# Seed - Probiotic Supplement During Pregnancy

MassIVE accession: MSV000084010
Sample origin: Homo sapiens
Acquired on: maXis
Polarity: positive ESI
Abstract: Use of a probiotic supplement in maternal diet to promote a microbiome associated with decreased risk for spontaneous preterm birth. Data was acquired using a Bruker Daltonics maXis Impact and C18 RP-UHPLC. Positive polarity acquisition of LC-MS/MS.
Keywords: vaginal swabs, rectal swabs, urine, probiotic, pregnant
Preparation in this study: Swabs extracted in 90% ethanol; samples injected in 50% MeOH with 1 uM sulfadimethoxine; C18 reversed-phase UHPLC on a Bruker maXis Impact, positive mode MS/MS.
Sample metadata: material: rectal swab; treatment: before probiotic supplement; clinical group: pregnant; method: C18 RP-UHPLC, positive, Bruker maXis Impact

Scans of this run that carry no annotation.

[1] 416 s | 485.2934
89.061 2
95.087 1
107.086 1
109.104 2
121.065 2
125.097 2
133.087 2
199.095 2
243.123 1
375.204 1
397.272 2
419.226 2
429.320 3
442.738 1
482.286 7
482.788 4
483.297 2
485.292 100

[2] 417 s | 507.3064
85.102 2
89.062 4
121.066 3
133.089 6
177.110 2
211.098 4
233.072 2
243.122 2
277.096 2
287.149 1
415.183 2
419.238 2
475.814 2
504.226 2
504.307 2
504.800 3
505.305 4
507.308 100

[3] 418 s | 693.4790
133.088 1
337.106 1
341.271 1
379.154 3
380.162 1
661.390 1
690.420 8
690.920 5
691.422 3
691.923 1
693.479 100

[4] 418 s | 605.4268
319.228 1
605.426 100

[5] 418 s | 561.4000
561.400 100

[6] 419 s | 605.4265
602.211 1
602.360 1
602.865 1
603.374 1
605.427 100

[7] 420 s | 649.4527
133.088 1
337.108 4
338.108 1
351.165 1
369.174 1
379.150 1
646.391 13
646.893 8
647.400 5
647.897 2
649.454 100

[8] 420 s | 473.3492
472.304 1
473.349 100

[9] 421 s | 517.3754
89.062 1
133.089 1
517.375 100

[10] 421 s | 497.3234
89.062 3
133.088 2
177.114 1
397.175 1
415.185 1
433.197 2
477.301 1
494.316 3
494.814 2
495.321 2
497.323 100

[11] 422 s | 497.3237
85.103 1
89.062 2
133.090 2
177.113 1
379.166 1
397.175 1
415.183 1
433.195 1
494.313 3
494.818 2
495.319 2
497.322 100

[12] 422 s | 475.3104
473.349 100
475.310 50

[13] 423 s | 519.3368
517.375 84
519.336 100

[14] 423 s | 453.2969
73.030 1
85.105 1
89.062 4
124.082 1
133.088 3
177.114 1
233.073 1
275.110 1
277.094 1
385.183 1
428.277 1
450.289 6
450.788 4
451.294 2
453.296 100

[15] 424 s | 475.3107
472.302 5
472.803 4
473.349 93
475.310 100

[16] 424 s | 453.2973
71.088 1
85.104 1
89.063 2
133.088 2
177.117 1
233.074 1
277.101 1
385.183 1
428.273 1
450.289 8
450.788 5
451.289 2
453.296 100

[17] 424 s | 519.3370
89.062 1
516.326 2
516.831 2
517.376 33
519.336 100

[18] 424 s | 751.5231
751.523 100

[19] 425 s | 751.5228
751.523 100

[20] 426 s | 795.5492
795.549 100

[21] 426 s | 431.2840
85.103 1
87.046 2
89.062 7
133.089 4
189.045 2
207.056 1
233.072 4
277.100 3
303.190 2
321.125 1
406.261 3
428.275 13
428.775 13
429.322 41
431.283 100

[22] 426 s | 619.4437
393.976 1
413.982 1
415.976 1
455.992 1
475.999 1
477.993 2
540.010 5
558.021 2
617.427 1
619.444 100

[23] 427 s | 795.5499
795.550 100

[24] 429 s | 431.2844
71.087 3
89.063 5
233.072 3
277.094 3
428.276 15
428.779 16
429.323 75
431.283 100

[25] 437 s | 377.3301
71.088 32
85.103 43
89.062 100
97.104 5
107.071 5
133.088 82
134.092 5
151.100 9
175.059 5
177.116 8
195.064 7
195.124 52
233.073 5
337.207 5
343.225 7
355.220 13
356.227 6

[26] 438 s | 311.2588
105.037 4
149.061 14
309.203 4
311.258 100

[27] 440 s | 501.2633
158.984 4
215.048 24
327.135 3
343.129 3
345.144 6
371.127 13
372.126 2
389.139 5
399.196 9
400.196 3
401.207 8
427.189 9
443.340 4
445.201 21
446.208 7
499.291 3
499.365 12
501.262 100

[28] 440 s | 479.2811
110.977 4
133.088 6
137.002 52
163.015 4
175.020 5
191.013 23
193.066 11
200.998 12
219.008 100
220.016 7
237.017 13
275.068 8
283.177 4
293.080 7
349.144 11
359.188 9
477.322 30
479.275 9

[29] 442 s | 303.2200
71.016 40
89.026 100
90.029 4
99.011 5
145.088 11

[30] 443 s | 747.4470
315.102 4
389.175 9
445.236 100
446.240 25
447.243 5

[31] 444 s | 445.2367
179.070 14
259.037 14
287.105 4
315.100 14
333.111 9
343.168 4
371.163 3
389.173 17
443.338 100
445.236 37

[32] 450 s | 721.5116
719.437 1
719.499 1
721.512 100

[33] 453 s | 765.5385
289.177 1
337.101 1
355.291 1
451.269 23
452.273 8
463.213 1
762.491 1
762.557 2
763.496 3
763.551 2
765.538 100

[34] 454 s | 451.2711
131.035 5
143.074 5
161.135 6
395.208 10
448.322 6
449.303 9
451.273 100

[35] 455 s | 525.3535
85.103 2
89.062 6
117.096 2
133.089 7
149.100 4
163.112 2
177.110 2
191.182 3
194.110 3
522.353 2
523.300 2
525.355 100

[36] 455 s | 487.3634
133.100 2
139.003 2
193.087 2
217.160 3
423.326 4
424.337 2
469.336 8
485.305 6
485.353 4
487.364 100

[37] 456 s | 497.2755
267.165 2
273.182 1
285.174 2
293.144 1
303.183 2
311.076 1
339.142 1
367.142 2
367.214 2
395.212 2
423.202 2
437.254 1
441.213 12
442.215 3
443.219 1
453.336 1
495.340 2
497.275 100

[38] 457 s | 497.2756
141.058 1
169.052 1
187.062 1
293.136 2
295.155 2
303.189 1
367.138 4
367.213 3
385.154 1
395.211 6
396.213 1
423.204 3
441.213 17
442.221 3
443.222 1
495.318 1
495.350 1
497.275 100

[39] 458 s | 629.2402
189.017 2
261.112 34
262.116 5
287.092 3
337.109 1
409.130 32
410.134 7
507.205 15
508.212 3
509.216 2
531.264 3
532.264 1
587.232 2
626.002 2
626.344 2
626.413 2
627.409 3
629.240 100

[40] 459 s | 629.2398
163.076 2
189.016 3
243.101 2
261.113 42
262.115 6
287.091 4
409.130 32
410.131 7
411.135 2
507.202 11
508.203 5
531.262 3
587.234 1
629.240 100

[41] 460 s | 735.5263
531.261 1
615.427 1
616.429 1
714.401 1
732.483 2
733.451 2
733.522 2
733.607 1
735.527 100

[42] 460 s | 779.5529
365.141 1
463.302 1
509.287 1
531.264 2
759.193 1
776.478 1
776.526 3
777.494 3
777.534 3
777.997 1
779.554 100

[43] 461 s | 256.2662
74.064 5
88.079 6
102.093 13
116.108 3
130.125 4
142.124 3
144.139 3
256.267 100

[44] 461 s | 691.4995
337.106 1
531.268 1
688.461 1
689.468 2
691.500 100

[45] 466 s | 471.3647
121.103 1
123.122 1
135.119 2
203.145 1
229.164 1
293.283 1
367.305 1
383.336 7
384.334 4
407.334 1
425.347 6
426.348 2
435.335 2
453.340 23
454.342 9
455.351 1
469.353 2
471.369 100

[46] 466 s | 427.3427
95.088 2
107.085 1
125.060 2
125.099 7
135.082 3
143.089 2
151.077 6
153.092 2
159.120 1
161.062 2
169.089 2
179.073 9
190.168 2
197.082 8
207.067 6
225.078 18
266.261 1
427.342 100

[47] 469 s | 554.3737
327.202 2
495.349 1
517.323 5
518.332 1
519.344 1
551.353 1
551.384 2
552.386 2
554.375 100

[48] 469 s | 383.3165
111.040 8
127.035 3
129.049 5
145.048 3
191.147 2
347.292 2
363.322 4
366.303 3
381.333 12
383.317 100

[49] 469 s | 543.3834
117.092 77
149.062 72
175.135 62
233.176 56
255.161 52
295.197 54
313.201 59
331.215 74
389.253 72
447.296 64
505.339 43
540.362 66
541.350 100
541.403 86

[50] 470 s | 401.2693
67.056 6
91.055 5
113.061 8
125.022 23
183.140 6
311.297 14
312.303 8
331.224 5
399.311 20
401.269 100

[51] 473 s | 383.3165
111.042 8
127.033 3
129.049 7
131.028 3
145.043 7
347.285 3
363.324 4
381.331 35
383.315 100

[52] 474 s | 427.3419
95.089 2
109.105 1
121.103 1
149.135 2
259.207 1
273.224 3
381.318 10
382.320 3
411.325 2
425.313 2
425.360 2
427.342 100

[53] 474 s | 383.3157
111.039 9
113.019 7
127.034 5
129.049 14
145.045 7
363.327 5
365.298 5
381.133 3
381.334 39
383.316 100

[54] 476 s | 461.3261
123.085 2
127.039 2
133.100 2
193.162 2
194.164 2
292.138 2
293.135 3
333.176 3
422.350 8
440.368 2
458.356 11
459.265 2
459.363 7
461.327 100

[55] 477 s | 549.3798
155.111 1
171.064 2
337.109 3
531.269 1
545.416 2
546.409 25
547.407 11
549.380 100

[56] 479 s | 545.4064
115.078 1
151.150 1
200.112 1
337.105 4
543.310 1
543.386 2
545.406 100

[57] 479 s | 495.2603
101.062 5
107.086 4
269.139 5
329.084 4
365.195 16
367.145 4
385.151 30
386.159 5
429.344 5
439.186 4
441.213 100
442.217 19
443.218 5
492.345 5
493.350 14
495.260 15

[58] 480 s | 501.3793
261.112 1
386.159 1
387.159 1
442.217 6
443.222 1
483.349 1
498.281 6
499.283 4
499.359 1
501.378 100

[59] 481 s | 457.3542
95.089 1
107.087 1
109.104 1
121.103 2
123.119 2
147.118 2
149.133 1
161.138 1
163.149 1
187.148 1
191.144 1
205.160 2
229.197 1
233.190 1
299.242 1
421.346 2
422.357 1
457.354 100

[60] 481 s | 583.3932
365.140 1
463.214 2
558.015 2
580.374 2
581.301 2
581.354 2
581.397 2
583.396 100

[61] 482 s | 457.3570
95.088 3
107.087 2
109.102 2
123.118 4
133.101 2
135.118 3
149.098 2
201.165 2
231.179 2
233.195 2
251.164 2
421.361 2
422.362 2
439.361 2
440.320 2
455.328 3
455.356 4
457.355 100

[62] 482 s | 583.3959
175.112 1
217.125 1
365.140 1
463.214 1
537.324 1
580.409 1
581.292 2
581.391 2
583.395 100

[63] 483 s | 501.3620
498.278 5
498.363 4
499.371 11
501.361 100

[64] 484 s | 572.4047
117.092 18
175.133 22
233.178 7
261.117 6
313.198 9
331.212 7
337.107 14
369.359 6
389.258 9
390.269 7
403.291 8
429.285 6
445.276 7
447.297 9
487.327 7
563.379 7
569.408 100
570.409 58

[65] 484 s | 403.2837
135.119 5
171.140 32
403.285 100

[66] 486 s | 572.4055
115.075 3
175.136 5
261.111 5
337.105 7
389.248 4
447.294 8
461.193 4
505.339 4
517.254 3
563.377 6
569.406 100
570.409 48
572.414 6

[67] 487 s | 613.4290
317.174 5
351.145 10
561.256 3
609.914 3
610.346 5
610.417 4
611.338 6
611.436 4
613.429 100

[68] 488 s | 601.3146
159.021 3
179.070 17
213.030 2
259.037 22
260.041 2
315.100 48
316.103 6
443.184 6
471.178 10
472.182 3
499.247 15
500.249 4
501.261 5
527.241 19
528.246 5
545.252 16
546.255 4
601.314 100

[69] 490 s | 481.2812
425.217 7
443.311 5
479.277 4
479.324 8
479.361 5
481.280 100

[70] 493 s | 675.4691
337.105 7
338.109 1
349.174 2
365.138 8
366.140 2
672.393 1
672.461 5
672.933 3
673.482 6
675.469 100

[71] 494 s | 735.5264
731.930 3
732.517 4
733.455 8
735.528 100

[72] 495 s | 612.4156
161.137 1
179.073 2
259.042 3
269.139 4
283.266 5
284.268 1
315.101 2
317.170 2
331.099 1
337.105 1
561.249 1
609.345 14
609.404 3
609.453 2
610.346 7
610.421 1
612.417 100

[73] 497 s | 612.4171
179.068 1
209.059 3
265.124 1
315.097 2
315.170 1
317.169 1
389.172 1
417.237 1
608.891 1
609.340 10
609.403 2
610.347 6
610.442 1
612.417 100

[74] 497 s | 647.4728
233.083 2
310.156 3
337.106 33
338.109 8
342.154 2
401.325 2
612.423 2
644.435 4
644.482 2
645.349 2
645.404 6
645.449 6
647.475 100
